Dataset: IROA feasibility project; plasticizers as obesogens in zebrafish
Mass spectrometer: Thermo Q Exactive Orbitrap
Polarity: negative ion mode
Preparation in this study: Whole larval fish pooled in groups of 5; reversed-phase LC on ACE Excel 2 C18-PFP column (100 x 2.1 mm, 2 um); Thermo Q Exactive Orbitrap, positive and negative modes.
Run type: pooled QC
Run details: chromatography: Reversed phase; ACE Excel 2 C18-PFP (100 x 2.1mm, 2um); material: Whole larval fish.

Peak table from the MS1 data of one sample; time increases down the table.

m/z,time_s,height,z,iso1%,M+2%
179.057,512,1.5e4,-,-,-
175.062,512,1.7e4,-,-,-
156.975,512,4.5e4,-,-,-
130.984,512,1.7e4,-,-,-
123.056,512,1.5e4,-,-,-
361.224,513,4.1e4,1,22,-
187.993,513,1.5e4,-,-,-
119.025,513,1.5e4,-,-,-
78.958,513,1.9e4,-,-,-
121.030,513,6.5e4,-,-,-
92.025,513,5.1e4,-,-,-
218.946,513,2.4e4,-,-,-
155.991,513,1.7e4,-,-,-
198.989,514,1.7e4,-,-,-
112.989,514,5.4e4,-,-,-
243.113,514,1.2e5,1,12,-
84.990,514,3.1e4,-,-,-
257.034,514,1.8e4,-,-,-
149.047,514,1.5e4,-,-,-
263.051,514,1.7e4,-,-,-
195.064,515,9.7e4,1,8,3
219.893,515,2.3e4,-,-,-
198.894,515,1.5e4,-,-,-
88.003,516,1.2e5,1,2,2
178.978,516,1.7e4,-,-,-
154.974,516,1.8e4,-,-,-
166.062,516,1.6e4,-,-,-
160.976,516,2.1e4,-,-,-
131.036,516,1.7e4,-,-,-
130.965,518,2.0e4,-,-,-
304.914,518,7.8e4,-,-,-
152.978,518,3.9e4,-,-,-
92.025,518,5.3e4,-,-,-
107.044,518,1.7e4,-,-,-
207.012,519,1.9e4,1,16,-
361.224,519,7.3e4,1,20,-
113.018,519,1.6e4,-,-,-
372.902,519,2.8e4,-,-,-
240.928,519,2.0e4,-,-,-
92.025,520,6.0e4,1,4,5
91.030,520,1.6e4,-,-,-
88.003,520,1.1e5,-,-,-
121.052,520,1.8e4,-,-,-
78.958,521,1.8e4,-,-,-
112.979,521,1.8e4,-,-,-
94.980,521,1.7e4,-,-,-
92.007,523,7.9e4,-,-,-
83.036,523,1.6e4,-,-,-
145.087,523,1.7e4,-,-,-
226.928,523,2.3e4,-,-,-
90.998,523,2.3e4,-,-,-
429.210,523,1.9e4,-,-,-
228.994,524,3.2e4,-,-,-
179.035,524,2.1e4,-,-,-
187.097,524,3.0e4,-,-,-
217.108,524,3.7e4,1,8,-
261.135,524,2.4e4,1,10,-
88.003,525,9.2e4,-,-,-
112.979,525,2.0e4,-,-,-
481.265,526,2.1e4,1,28,-
175.959,526,1.1e5,-,-,-
102.949,526,2.0e4,-,-,-
212.102,526,1.6e4,-,-,-
164.957,527,8.1e4,-,-,-
127.077,527,3.1e4,-,-,-
239.054,527,3.0e4,-,-,-
279.135,528,7.7e4,1,17,-
307.112,528,2.9e4,1,24,-
343.089,528,2.6e4,1,12,29
157.087,529,3.5e4,-,-,-
481.265,529,1.8e4,1,30,-
259.876,531,1.5e4,-,-,-
88.003,531,9.3e4,-,-,-
92.025,531,6.1e4,-,-,-
91.030,531,1.5e4,-,-,-
97.040,532,2.1e4,-,-,-
259.118,533,2.1e4,-,-,-
201.114,533,3.5e4,1,8,-
118.041,533,1.7e4,-,-,-
99.019,533,1.7e4,-,-,-
261.135,534,1.1e5,1,15,-
78.958,534,2.2e4,-,-,-
82.971,535,1.5e4,-,-,-
78.958,536,2.0e4,-,-,-
361.223,536,6.5e4,1,23,-
113.016,537,1.7e4,-,-,-
179.035,537,2.6e4,-,-,-
78.958,538,1.8e4,-,-,-
259.118,539,1.7e4,-,-,-
231.124,540,2.9e4,1,10,-
287.045,541,1.9e4,1,15,-
277.015,541,1.7e4,-,-,-
92.025,541,6.0e4,-,-,-
241.038,541,4.5e4,1,19,-
223.028,541,3.5e4,-,-,-
232.914,541,3.4e4,-,-,-
178.949,542,7.0e4,-,-,-
429.210,542,2.0e4,1,25,-
78.958,542,1.8e4,-,-,-
151.040,543,3.1e4,-,-,-
